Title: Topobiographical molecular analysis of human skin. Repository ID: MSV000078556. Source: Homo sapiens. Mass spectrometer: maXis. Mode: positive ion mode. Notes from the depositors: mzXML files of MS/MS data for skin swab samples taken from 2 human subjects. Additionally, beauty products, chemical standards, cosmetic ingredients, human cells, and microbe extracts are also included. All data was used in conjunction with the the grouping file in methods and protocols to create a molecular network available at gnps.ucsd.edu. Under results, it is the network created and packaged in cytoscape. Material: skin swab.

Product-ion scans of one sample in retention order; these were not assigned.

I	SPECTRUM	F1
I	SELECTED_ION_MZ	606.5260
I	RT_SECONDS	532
Peak m/z | intensity
:--- | :---
115.111 | 27
117.090 | 14
159.135 | 11
161.095 | 9
173.153 | 50
174.156 | 13
214.153 | 9
233.176 | 24
243.173 | 8
267.152 | 12
287.236 | 8
298.756 | 9
301.750 | 9
326.283 | 8
327.762 | 14
328.258 | 10
365.133 | 22
423.360 | 15
564.389 | 11
597.956 | 100
598.458 | 66
598.960 | 44
599.224 | 9
599.469 | 17
600.429 | 30
600.937 | 14
601.425 | 18
604.567 | 12

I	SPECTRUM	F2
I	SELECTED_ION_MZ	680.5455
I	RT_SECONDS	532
Peak m/z | intensity
:--- | :---
149.139 | 4
251.048 | 9
261.103 | 5
279.232 | 4
283.259 | 4
307.106 | 5
327.078 | 41
328.080 | 7
337.105 | 47
338.109 | 18
365.136 | 87
366.136 | 39
367.125 | 5
383.140 | 67
384.146 | 12
400.288 | 4
439.203 | 44
440.204 | 14
441.206 | 9
495.264 | 36
496.263 | 10
497.275 | 4
607.388 | 10
663.453 | 100
664.454 | 62
665.465 | 19
677.447 | 5
677.609 | 8

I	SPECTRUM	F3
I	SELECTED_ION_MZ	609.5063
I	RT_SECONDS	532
Peak m/z | intensity
:--- | :---
115.112 | 11
117.090 | 10
118.095 | 14
155.105 | 10
173.153 | 18
174.160 | 11
175.131 | 7
214.153 | 12
231.199 | 15
269.720 | 11
273.209 | 9
301.219 | 10
330.256 | 11
405.316 | 8
423.362 | 78
424.365 | 18
429.286 | 9
505.340 | 8
597.949 | 32
598.456 | 20
598.948 | 13
600.430 | 16
600.939 | 16
601.933 | 9
606.467 | 100
606.969 | 98
607.465 | 44
607.964 | 19

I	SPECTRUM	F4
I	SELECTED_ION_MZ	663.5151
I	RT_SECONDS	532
Peak m/z | intensity
:--- | :---
109.026 | 14
117.089 | 16
147.116 | 13
152.111 | 14
175.020 | 14
209.185 | 14
225.229 | 16
251.045 | 27
299.255 | 16
309.278 | 15
327.078 | 100
328.080 | 21
343.396 | 18
349.186 | 17
383.077 | 14
383.138 | 98
384.145 | 54
385.146 | 23
439.202 | 76
440.206 | 25
453.377 | 13
496.282 | 16
603.471 | 18
607.393 | 45
608.389 | 14
626.935 | 14
646.640 | 16
661.337 | 15

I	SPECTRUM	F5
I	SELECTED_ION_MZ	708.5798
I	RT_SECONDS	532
Peak m/z | intensity
:--- | :---
120.084 | 5
121.106 | 6
153.057 | 6
182.054 | 6
226.960 | 5
251.043 | 7
265.141 | 6
323.291 | 7
327.081 | 17
340.129 | 6
348.856 | 5
365.135 | 100
366.142 | 28
367.140 | 9
371.268 | 5
383.141 | 31
384.145 | 14
439.200 | 45
440.204 | 14
441.204 | 6
495.272 | 21
496.273 | 12
584.879 | 7
643.351 | 7
644.334 | 5
663.454 | 49
664.453 | 23
706.524 | 7

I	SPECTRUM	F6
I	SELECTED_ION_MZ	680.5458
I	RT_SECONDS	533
Peak m/z | intensity
:--- | :---
119.082 | 3
251.047 | 9
252.049 | 5
283.266 | 5
284.267 | 5
307.106 | 7
327.079 | 36
328.083 | 6
337.103 | 31
338.106 | 8
339.119 | 4
363.181 | 3
365.135 | 63
366.137 | 20
383.139 | 55
384.143 | 14
439.203 | 48
440.205 | 16
441.216 | 3
495.262 | 26
496.269 | 7
607.391 | 12
608.389 | 10
663.453 | 100
664.458 | 40
665.460 | 12
666.467 | 3
677.465 | 3

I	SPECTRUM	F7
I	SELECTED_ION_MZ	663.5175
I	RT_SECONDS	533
Peak m/z | intensity
:--- | :---
161.100 | 12
173.156 | 24
201.154 | 12
213.170 | 15
247.164 | 14
250.212 | 12
251.042 | 46
270.248 | 14
279.229 | 22
281.246 | 13
323.917 | 14
327.078 | 100
328.085 | 19
383.140 | 99
384.143 | 32
439.201 | 52
440.202 | 15
495.265 | 57
496.262 | 19
551.331 | 37
552.327 | 32
607.387 | 77
608.390 | 51
625.487 | 27
646.901 | 15
661.459 | 17
661.539 | 13
661.951 | 13

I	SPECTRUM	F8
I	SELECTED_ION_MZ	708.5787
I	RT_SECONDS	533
Peak m/z | intensity
:--- | :---
137.059 | 7
203.956 | 7
221.115 | 6
251.046 | 10
255.126 | 6
282.281 | 7
307.109 | 17
309.285 | 7
327.082 | 36
328.079 | 17
363.166 | 6
365.135 | 100
366.136 | 32
383.140 | 70
384.147 | 19
439.202 | 61
440.210 | 37
442.218 | 9
495.264 | 40
496.269 | 25
497.303 | 7
551.333 | 10
607.391 | 17
663.454 | 74
664.462 | 41
665.461 | 13
704.987 | 7
705.618 | 7

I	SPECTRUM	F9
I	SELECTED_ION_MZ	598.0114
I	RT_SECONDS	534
Peak m/z | intensity
:--- | :---
115.110 | 33
116.117 | 18
117.089 | 44
141.111 | 18
145.188 | 18
173.152 | 100
214.157 | 27
231.197 | 99
233.172 | 35
241.199 | 35
250.206 | 31
260.236 | 25
269.719 | 68
272.204 | 19
289.245 | 30
291.221 | 22
295.192 | 26
298.736 | 81
317.171 | 46
347.280 | 27
371.239 | 20
397.373 | 27
398.384 | 23
407.296 | 19
443.838 | 20
501.882 | 23
542.485 | 22
560.499 | 20

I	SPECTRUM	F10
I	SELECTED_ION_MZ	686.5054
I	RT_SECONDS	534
Peak m/z | intensity
:--- | :---
111.043 | 49
111.085 | 51
133.105 | 47
147.116 | 74
157.996 | 49
165.094 | 45
171.119 | 47
181.156 | 47
183.118 | 51
245.037 | 53
255.155 | 47
268.157 | 51
269.272 | 57
272.203 | 55
297.250 | 51
337.100 | 62
395.833 | 47
396.292 | 47
400.256 | 49
441.213 | 81
442.211 | 47
480.995 | 49
651.567 | 49
653.537 | 47
665.465 | 87
666.461 | 100
666.563 | 51
683.986 | 62

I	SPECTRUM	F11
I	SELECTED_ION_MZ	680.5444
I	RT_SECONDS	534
Peak m/z | intensity
:--- | :---
251.048 | 5
327.077 | 21
328.082 | 4
337.105 | 21
338.109 | 6
365.136 | 49
366.138 | 12
383.140 | 33
384.145 | 9
439.202 | 32
440.207 | 12
495.266 | 12
496.274 | 4
607.391 | 8
608.393 | 4
609.398 | 3
663.454 | 100
664.457 | 48
665.460 | 8

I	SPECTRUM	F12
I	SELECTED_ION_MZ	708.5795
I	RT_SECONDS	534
Peak m/z | intensity
:--- | :---
173.159 | 5
251.047 | 9
307.107 | 10
327.080 | 18
328.083 | 7
329.083 | 4
349.157 | 4
365.135 | 100
366.139 | 35
383.140 | 48
384.144 | 17
398.380 | 4
439.205 | 63
440.205 | 12
441.202 | 5
495.265 | 28
496.270 | 9
545.314 | 5
552.338 | 5
607.392 | 10
608.386 | 5
644.370 | 6
663.453 | 67
664.456 | 45
665.461 | 9
705.524 | 6
706.497 | 7
706.564 | 6

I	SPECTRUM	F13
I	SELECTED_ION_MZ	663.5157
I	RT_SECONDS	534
Peak m/z | intensity
:--- | :---
111.112 | 8
131.073 | 8
147.113 | 11
205.127 | 10
243.176 | 9
251.046 | 39
307.114 | 12
309.269 | 9
327.080 | 100
328.081 | 16
329.080 | 11
365.133 | 10
383.140 | 88
383.811 | 10
384.141 | 45
439.202 | 65
440.216 | 20
495.262 | 22
496.284 | 12
551.326 | 23
607.393 | 50
608.391 | 42
609.410 | 10
658.161 | 8
659.467 | 9
660.446 | 9
661.449 | 8
661.492 | 11

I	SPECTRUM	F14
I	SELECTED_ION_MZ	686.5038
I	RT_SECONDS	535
Peak m/z | intensity
:--- | :---
110.058 | 43
115.076 | 55
159.133 | 45
163.113 | 43
174.152 | 45
244.160 | 75
259.249 | 51
282.267 | 43
296.263 | 51
300.291 | 41
307.260 | 53
319.743 | 47
328.076 | 45
348.756 | 47
385.140 | 100
427.393 | 47
442.189 | 47
475.299 | 43
496.272 | 63
611.434 | 57
653.558 | 65
662.018 | 49
665.462 | 55
666.455 | 98
671.634 | 43
683.496 | 45
683.554 | 51
684.646 | 63

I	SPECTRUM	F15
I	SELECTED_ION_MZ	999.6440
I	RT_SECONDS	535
Peak m/z | intensity
:--- | :---
107.967 | 3
207.145 | 3
230.189 | 4
243.135 | 4
269.719 | 4
313.798 | 4
317.206 | 3
326.157 | 4
332.345 | 3
337.105 | 100
338.107 | 36
339.111 | 5
340.393 | 4
348.021 | 3
350.913 | 3
365.145 | 3
440.197 | 3
447.894 | 3
496.256 | 3
669.426 | 3
685.432 | 33
686.440 | 6
729.045 | 3

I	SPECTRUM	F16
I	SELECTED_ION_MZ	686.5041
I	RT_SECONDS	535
Peak m/z | intensity
:--- | :---
101.095 | 39
108.091 | 46
119.091 | 42
157.060 | 47
157.122 | 58
171.135 | 46
206.136 | 40
234.179 | 60
277.176 | 39
279.236 | 39
283.220 | 40
290.731 | 40
301.723 | 40
316.279 | 44
327.070 | 58
384.138 | 46
442.198 | 60
457.306 | 44
527.397 | 40
535.078 | 44
609.388 | 47
615.447 | 44
618.554 | 44
665.459 | 100
666.467 | 70
682.208 | 40
682.453 | 47
683.414 | 46

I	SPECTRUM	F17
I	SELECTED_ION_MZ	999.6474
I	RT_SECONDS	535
Peak m/z | intensity
:--- | :---
337.105 | 100
338.105 | 23
339.109 | 6
440.207 | 3
664.451 | 4
685.435 | 20
686.441 | 13
687.438 | 4

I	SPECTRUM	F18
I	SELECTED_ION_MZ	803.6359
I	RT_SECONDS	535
Peak m/z | intensity
:--- | :---
112.086 | 17
117.089 | 7
138.136 | 7
141.113 | 100
142.120 | 9
171.096 | 7
175.129 | 6
179.144 | 7
209.116 | 8
376.875 | 7
439.204 | 15
440.193 | 9
495.262 | 45
496.271 | 12
527.251 | 7
551.325 | 9
589.326 | 7
611.931 | 8
662.427 | 8
663.454 | 10
663.538 | 7
673.991 | 7
733.504 | 17
734.507 | 16
800.116 | 10
800.641 | 9
800.970 | 7
802.107 | 8

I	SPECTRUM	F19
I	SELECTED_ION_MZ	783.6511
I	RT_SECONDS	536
Peak m/z | intensity
:--- | :---
100.088 | 3
115.110 | 9
117.090 | 6
135.108 | 3
141.115 | 3
173.152 | 13
175.134 | 3
185.136 | 4
197.111 | 3
214.152 | 3
231.197 | 6
233.173 | 10
281.239 | 3
307.752 | 3
338.112 | 3
365.132 | 9
366.138 | 3
543.373 | 5
772.075 | 3
772.588 | 4
773.087 | 5
776.507 | 4
777.081 | 3
780.592 | 72
781.094 | 100
781.466 | 5
781.594 | 67
782.089 | 19

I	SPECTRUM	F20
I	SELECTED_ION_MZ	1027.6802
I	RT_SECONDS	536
Peak m/z | intensity
:--- | :---
243.105 | 5
365.136 | 100
366.139 | 23
551.325 | 4
664.439 | 6
665.452 | 3
685.440 | 19
686.434 | 7
688.449 | 4

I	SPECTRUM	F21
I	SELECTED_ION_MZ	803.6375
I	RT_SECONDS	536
Peak m/z | intensity
:--- | :---
98.067 | 6
112.086 | 27
113.089 | 5
141.114 | 100
142.116 | 15
143.118 | 6
171.119 | 6
182.123 | 5
213.048 | 6
241.183 | 5
264.284 | 6
324.275 | 6
330.238 | 6
337.103 | 8
365.135 | 13
411.367 | 6
413.224 | 5
439.202 | 11
440.210 | 10
495.257 | 19
496.269 | 8
551.327 | 11
663.450 | 8
733.510 | 29
734.517 | 11
801.105 | 6
801.550 | 7
801.597 | 7

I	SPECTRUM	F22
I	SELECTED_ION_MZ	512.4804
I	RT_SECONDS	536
Peak m/z | intensity
:--- | :---
95.043 | 5
105.068 | 14
110.856 | 5
117.096 | 5
120.091 | 6
133.103 | 9
135.087 | 6
137.098 | 6
149.124 | 5
157.098 | 6
165.128 | 8
175.113 | 20
176.120 | 5
193.122 | 26
193.159 | 6
194.124 | 11
195.138 | 7
211.132 | 100
211.177 | 6
212.133 | 22
221.133 | 5
241.220 | 6
244.231 | 5
365.145 | 8
384.225 | 7
459.455 | 5
465.377 | 8
510.403 | 10

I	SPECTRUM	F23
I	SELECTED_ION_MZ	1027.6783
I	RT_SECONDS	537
Peak m/z | intensity
:--- | :---
365.136 | 100
366.140 | 27
367.143 | 6
495.272 | 4
496.268 | 5
685.439 | 20
686.439 | 4
687.466 | 4

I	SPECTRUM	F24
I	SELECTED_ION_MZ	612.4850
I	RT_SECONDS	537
Peak m/z | intensity
:--- | :---
115.110 | 11
175.130 | 7
272.202 | 9
295.234 | 4
302.219 | 4
302.715 | 4
337.103 | 5
371.242 | 8
408.364 | 4
529.398 | 5
530.406 | 5
600.431 | 8
600.935 | 12
601.442 | 9
601.935 | 6
608.944 | 84
609.447 | 100
609.948 | 71
610.447 | 19
610.531 | 5
610.924 | 4

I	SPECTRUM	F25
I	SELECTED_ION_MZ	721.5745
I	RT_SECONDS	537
Peak m/z | intensity
:--- | :---
90.974 | 9
99.045 | 8
107.083 | 9
121.100 | 9
133.096 | 9
136.122 | 10
141.085 | 8
201.162 | 8
233.079 | 9
233.176 | 8
238.971 | 9
267.227 | 9
282.254 | 9
283.264 | 13
284.264 | 14
295.258 | 8
302.227 | 8
310.307 | 9
345.208 | 11
381.109 | 9
383.141 | 15
418.328 | 10
429.302 | 9
685.312 | 9
685.437 | 100
709.486 | 12
717.501 | 9
718.617 | 18

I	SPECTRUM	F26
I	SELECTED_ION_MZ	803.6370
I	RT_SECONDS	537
Peak m/z | intensity
:--- | :---
112.086 | 32
115.110 | 5
116.081 | 6
141.114 | 100
142.115 | 13
157.986 | 5
215.189 | 5
244.163 | 5
299.744 | 5
351.412 | 4
365.136 | 5
383.132 | 5
439.204 | 13
465.350 | 4
466.364 | 4
482.352 | 5
495.267 | 17
496.271 | 7
551.322 | 11
551.362 | 7
640.552 | 8
663.453 | 16
733.505 | 21
734.508 | 7
735.521 | 7
801.026 | 7
801.195 | 5
801.545 | 4

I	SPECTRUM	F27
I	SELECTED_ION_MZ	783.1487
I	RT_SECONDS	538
Peak m/z | intensity
:--- | :---
115.112 | 8
116.082 | 5
117.088 | 6
173.153 | 15
175.138 | 5
197.114 | 5
231.198 | 4
233.174 | 7
299.252 | 5
325.280 | 3
365.139 | 6
366.139 | 6
369.261 | 4
407.304 | 5
429.279 | 4
482.362 | 5
485.347 | 5
774.669 | 4
779.541 | 4
780.592 | 76
780.996 | 4
781.097 | 100
781.595 | 49

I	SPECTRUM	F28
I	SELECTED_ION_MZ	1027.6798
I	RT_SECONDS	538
Peak m/z | intensity
:--- | :---
243.107 | 4
365.136 | 100
366.138 | 25
496.267 | 4
497.274 | 5
663.451 | 4
664.464 | 3
685.434 | 13
686.442 | 5

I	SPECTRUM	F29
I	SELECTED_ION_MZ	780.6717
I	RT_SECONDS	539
Peak m/z | intensity
:--- | :---
115.111 | 74
116.081 | 40
116.114 | 21
117.090 | 61
118.095 | 28
173.152 | 100
231.191 | 27
233.174 | 18
255.228 | 48
270.222 | 19
275.068 | 19
289.238 | 21
328.263 | 18
365.133 | 22
482.370 | 17
521.310 | 19
543.389 | 18
772.072 | 26
772.586 | 48
773.197 | 17
773.640 | 20
774.562 | 21
777.559 | 20
778.532 | 37
778.645 | 26
778.768 | 17

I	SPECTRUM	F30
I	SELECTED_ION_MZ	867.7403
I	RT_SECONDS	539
Peak m/z | intensity
:--- | :---
115.116 | 37
117.092 | 32
146.090 | 38
174.156 | 42
233.176 | 33
255.187 | 32
255.234 | 100
260.217 | 32
295.183 | 40
297.281 | 40
309.269 | 33
337.271 | 42
345.156 | 37
385.193 | 32
386.798 | 35
561.448 | 38
588.467 | 33
614.383 | 35
631.444 | 35
720.386 | 37
735.923 | 35
760.204 | 33
837.212 | 37
853.561 | 33
863.811 | 35
864.587 | 63
864.659 | 42
864.715 | 42

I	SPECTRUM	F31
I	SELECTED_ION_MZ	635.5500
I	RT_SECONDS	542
Peak m/z | intensity
:--- | :---
115.114 | 61
117.090 | 70
123.044 | 43
123.081 | 43
127.982 | 54
156.003 | 43
173.152 | 93
174.160 | 43
175.133 | 74
217.080 | 46
231.198 | 46
232.135 | 43
234.185 | 43
283.260 | 56
284.268 | 56
285.276 | 56
290.229 | 46
371.245 | 44
405.319 | 80
407.315 | 44
485.343 | 100
504.388 | 46
626.976 | 94
627.478 | 74
629.438 | 82
632.987 | 48
633.527 | 59
633.728 | 44

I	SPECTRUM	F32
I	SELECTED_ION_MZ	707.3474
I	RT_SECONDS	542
Peak m/z | intensity
:--- | :---
114.061 | 4
116.092 | 4
163.074 | 8
251.046 | 8
284.271 | 4
291.158 | 4
301.222 | 4
327.078 | 17
363.168 | 4
364.897 | 4
365.134 | 100
366.139 | 39
375.286 | 4
383.142 | 23
439.203 | 31
440.201 | 16
495.263 | 34
496.269 | 8
551.332 | 7
619.523 | 4
642.472 | 4
663.450 | 58
664.457 | 20
665.460 | 8
666.501 | 4
703.635 | 4
703.972 | 4
704.635 | 5

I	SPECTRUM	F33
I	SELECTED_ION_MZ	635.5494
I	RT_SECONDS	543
Peak m/z | intensity
:--- | :---
108.081 | 28
115.110 | 42
117.092 | 58
173.149 | 65
231.195 | 39
233.173 | 57
241.217 | 34
273.260 | 28
279.189 | 29
283.263 | 65
295.196 | 26
321.163 | 24
321.319 | 27
356.787 | 24
357.792 | 32
365.137 | 48
617.451 | 29
624.477 | 26
626.974 | 100
627.044 | 34
627.469 | 69
627.968 | 56
628.484 | 38
629.957 | 38
632.574 | 28
633.514 | 53
633.590 | 29
633.976 | 41

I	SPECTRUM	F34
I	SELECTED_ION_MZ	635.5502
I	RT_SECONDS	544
Peak m/z | intensity
:--- | :---
115.111 | 31
117.091 | 22
118.094 | 12
134.121 | 12
173.154 | 68
175.133 | 23
231.194 | 22
233.180 | 14
269.716 | 40
270.230 | 12
272.198 | 20
283.261 | 21
298.739 | 23
327.763 | 18
367.268 | 13
417.300 | 14
485.330 | 13
626.974 | 100
627.479 | 68
627.970 | 33
628.475 | 21
629.451 | 26
629.952 | 32
630.451 | 18
633.992 | 14
635.558 | 17

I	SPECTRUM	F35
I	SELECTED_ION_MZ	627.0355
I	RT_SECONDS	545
Peak m/z | intensity
:--- | :---
115.111 | 35
116.115 | 30
117.091 | 41
173.154 | 100
175.129 | 56
231.195 | 51
232.199 | 40
243.179 | 55
269.721 | 43
270.224 | 30
289.230 | 38
298.742 | 51
301.220 | 49
301.719 | 29
327.759 | 31
328.279 | 30
357.276 | 29
365.787 | 38
385.431 | 34
404.124 | 40
446.334 | 37
613.496 | 27
619.118 | 37
621.103 | 29
624.484 | 57
624.554 | 53
625.208 | 33
625.465 | 48

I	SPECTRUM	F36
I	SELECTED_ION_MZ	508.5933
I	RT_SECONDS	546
Peak m/z | intensity
:--- | :---
100.046 | 34
105.070 | 38
121.100 | 34
141.113 | 38
142.130 | 36
149.134 | 34
153.086 | 39
158.156 | 34
161.100 | 36
183.174 | 41
195.103 | 36
207.100 | 34
209.119 | 66
221.127 | 34
221.148 | 41
239.020 | 34
243.154 | 46
256.260 | 100
257.265 | 36
275.170 | 39
277.209 | 38
309.264 | 34
314.083 | 46
338.113 | 66
383.232 | 38
487.462 | 48
493.296 | 38
505.396 | 54

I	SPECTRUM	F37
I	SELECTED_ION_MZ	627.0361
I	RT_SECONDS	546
Peak m/z | intensity
:--- | :---
101.100 | 14
115.112 | 26
117.090 | 20
173.153 | 100
175.133 | 19
175.156 | 12
231.194 | 49
232.201 | 10
233.175 | 19
243.177 | 13
244.178 | 16
269.717 | 57
270.218 | 14
272.196 | 24
290.236 | 11
298.741 | 13
301.215 | 14
309.282 | 11
327.762 | 19
328.257 | 18
330.733 | 10
347.281 | 11
385.806 | 14
411.361 | 22
503.371 | 12
624.470 | 11
624.558 | 28
625.471 | 19

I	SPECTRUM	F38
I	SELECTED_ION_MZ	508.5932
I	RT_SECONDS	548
Peak m/z | intensity
:--- | :---
102.093 | 37
105.070 | 33
116.109 | 38
121.102 | 35
137.132 | 41
169.994 | 37
197.222 | 41
222.148 | 33
236.239 | 52
245.111 | 70
251.118 | 38
256.263 | 100
257.268 | 37
262.193 | 33
264.267 | 90
284.295 | 78
289.072 | 40
298.313 | 33
309.280 | 35
311.165 | 37
312.296 | 56
315.236 | 33
326.365 | 40
327.292 | 37
337.102 | 64
460.167 | 43
490.463 | 37
491.463 | 35

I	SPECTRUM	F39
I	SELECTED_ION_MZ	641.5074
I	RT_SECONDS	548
Peak m/z | intensity
:--- | :---
115.110 | 5
117.089 | 3
123.121 | 3
173.153 | 14
174.153 | 3
214.152 | 7
232.196 | 4
272.195 | 5
272.697 | 3
301.719 | 3
309.277 | 6
313.199 | 3
330.738 | 4
365.133 | 5
388.277 | 4
447.288 | 3
629.452 | 5
629.962 | 5
630.448 | 4
637.965 | 85
638.466 | 100
638.968 | 60
639.145 | 3
639.469 | 27
639.965 | 4

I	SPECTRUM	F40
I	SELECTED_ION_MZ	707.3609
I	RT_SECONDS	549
Peak m/z | intensity
:--- | :---
115.117 | 4
147.113 | 3
177.108 | 4
199.168 | 4
216.120 | 4
233.170 | 3
261.106 | 6
265.144 | 3
269.248 | 7
283.260 | 5
305.162 | 3
319.178 | 3
325.299 | 3
327.203 | 3
337.098 | 4
338.100 | 6
365.135 | 100
366.138 | 18
367.141 | 10
495.277 | 3
537.403 | 3
640.445 | 4
640.947 | 4
663.468 | 6
704.358 | 3
704.625 | 5
705.483 | 5
705.608 | 6

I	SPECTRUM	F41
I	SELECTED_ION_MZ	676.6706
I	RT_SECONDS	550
Peak m/z | intensity
:--- | :---
119.089 | 4
121.106 | 3
131.108 | 3
141.108 | 3
176.136 | 4
184.887 | 3
204.894 | 4
283.261 | 7
289.110 | 3
296.267 | 5
309.271 | 6
321.214 | 3
321.930 | 4
327.086 | 6
332.229 | 3
334.178 | 3
337.105 | 37
338.109 | 13
365.136 | 100
366.138 | 20
367.139 | 4
618.391 | 3
640.464 | 3
663.451 | 10
673.503 | 4
674.455 | 5
674.491 | 4
674.584 | 4

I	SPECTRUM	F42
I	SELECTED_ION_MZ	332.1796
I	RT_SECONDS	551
Peak m/z | intensity
:--- | :---
105.035 | 19
106.040 | 3
107.963 | 3
149.060 | 100
150.063 | 17
250.882 | 3
297.215 | 3

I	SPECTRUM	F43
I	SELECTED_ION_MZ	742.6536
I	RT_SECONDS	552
Peak m/z | intensity
:--- | :---
93.070 | 8
96.081 | 6
121.100 | 10
125.101 | 6
152.116 | 6
163.130 | 6
221.213 | 6
231.200 | 7
262.253 | 77
263.255 | 7
270.222 | 6
280.265 | 11
281.266 | 14
283.263 | 7
340.279 | 6
357.204 | 7
485.361 | 7
532.502 | 6
544.508 | 26
545.515 | 16
546.521 | 11
562.518 | 70
563.522 | 38
564.517 | 10
724.430 | 7
724.567 | 100
725.574 | 58
726.576 | 10

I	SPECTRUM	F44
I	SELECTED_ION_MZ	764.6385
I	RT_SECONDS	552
Peak m/z | intensity
:--- | :---
97.066 | 55
120.087 | 49
125.101 | 60
145.099 | 45
157.122 | 45
159.002 | 47
161.095 | 55
187.149 | 57
255.234 | 43
270.180 | 43
283.266 | 100
284.272 | 47
286.065 | 51
301.184 | 43
321.174 | 47
327.753 | 49
338.111 | 81
429.290 | 53
449.313 | 45
465.398 | 57
496.331 | 47
594.293 | 49
598.430 | 47
699.096 | 45
733.557 | 49
745.452 | 45
761.549 | 74
761.619 | 92

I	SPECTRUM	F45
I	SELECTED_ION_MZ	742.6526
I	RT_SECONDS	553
Peak m/z | intensity
:--- | :---
105.072 | 12
119.084 | 8
131.089 | 8
136.125 | 8
141.115 | 9
159.987 | 9
173.117 | 8
233.176 | 10
250.248 | 12
262.251 | 65
263.255 | 21
269.716 | 8
280.266 | 19
322.912 | 8
338.115 | 8
388.243 | 9
396.363 | 8
402.248 | 8
448.829 | 8
452.861 | 8
544.509 | 29
562.519 | 100
563.528 | 22
580.540 | 9
695.537 | 9
724.574 | 79
725.577 | 39
726.591 | 17

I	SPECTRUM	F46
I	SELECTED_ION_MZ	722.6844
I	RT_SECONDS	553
Peak m/z | intensity
:--- | :---
109.103 | 19
121.100 | 21
129.132 | 19
173.153 | 22
183.102 | 21
195.139 | 19
213.231 | 18
215.160 | 19
227.200 | 20
228.210 | 27
232.178 | 19
233.221 | 18
255.229 | 100
258.242 | 19
262.253 | 19
283.262 | 45
295.254 | 19
299.252 | 25
308.171 | 23
311.225 | 20
330.744 | 20
353.200 | 19
382.112 | 19
405.271 | 21
471.035 | 27
524.852 | 20
579.932 | 22
720.631 | 46

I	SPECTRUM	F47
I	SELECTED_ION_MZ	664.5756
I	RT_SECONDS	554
Peak m/z | intensity
:--- | :---
102.099 | 49
115.112 | 98
135.115 | 47
141.111 | 57
173.150 | 100
219.139 | 66
229.140 | 49
231.206 | 66
233.173 | 96
250.193 | 49
255.241 | 55
270.227 | 64
300.298 | 49
327.765 | 53
349.927 | 49
418.808 | 49
429.288 | 51
437.257 | 53
498.867 | 51
525.572 | 49
655.996 | 53
656.495 | 55
659.461 | 51
661.467 | 83
661.644 | 51
662.171 | 68
662.603 | 72
662.945 | 60

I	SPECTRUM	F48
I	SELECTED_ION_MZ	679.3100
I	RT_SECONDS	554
Peak m/z | intensity
:--- | :---
175.131 | 4
269.244 | 4
283.264 | 6
284.260 | 4
297.275 | 4
301.222 | 3
307.128 | 3
337.103 | 46
338.111 | 16
361.232 | 6
365.135 | 100
366.140 | 28
367.147 | 11
481.366 | 3
663.451 | 3
676.607 | 13
677.490 | 3
677.602 | 4

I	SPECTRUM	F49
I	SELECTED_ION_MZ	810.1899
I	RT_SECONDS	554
Peak m/z | intensity
:--- | :---
107.967 | 25
115.110 | 69
117.088 | 34
133.084 | 46
173.154 | 74
175.131 | 36
176.147 | 24
181.084 | 23
213.123 | 26
227.198 | 47
231.188 | 39
233.174 | 27
255.228 | 37
282.247 | 27
283.261 | 63
284.268 | 30
284.302 | 25
347.276 | 28
365.136 | 100
366.137 | 44
407.310 | 23
450.106 | 28
773.595 | 24
807.686 | 24
807.993 | 25
808.539 | 38
808.605 | 30
808.686 | 63

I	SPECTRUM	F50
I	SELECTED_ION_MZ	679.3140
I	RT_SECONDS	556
Peak m/z | intensity
:--- | :---
109.098 | 3
269.247 | 4
283.264 | 5
337.105 | 42
338.110 | 15
365.136 | 100
366.139 | 23
367.137 | 5
383.134 | 3
663.441 | 4
676.607 | 6
677.605 | 4

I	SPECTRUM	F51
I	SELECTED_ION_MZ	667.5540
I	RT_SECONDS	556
Peak m/z | intensity
:--- | :---
103.137 | 9
115.110 | 9
117.091 | 10
143.113 | 4
173.155 | 12
174.156 | 5
231.196 | 10
232.198 | 6
233.175 | 5
272.193 | 4
297.291 | 5
307.110 | 4
353.076 | 6
366.137 | 5
370.258 | 4
655.987 | 13
656.499 | 13
656.995 | 7
657.505 | 7
658.471 | 10
659.988 | 7
664.352 | 6
664.510 | 100
664.606 | 7
664.909 | 5
665.011 | 76
665.514 | 50
666.016 | 20
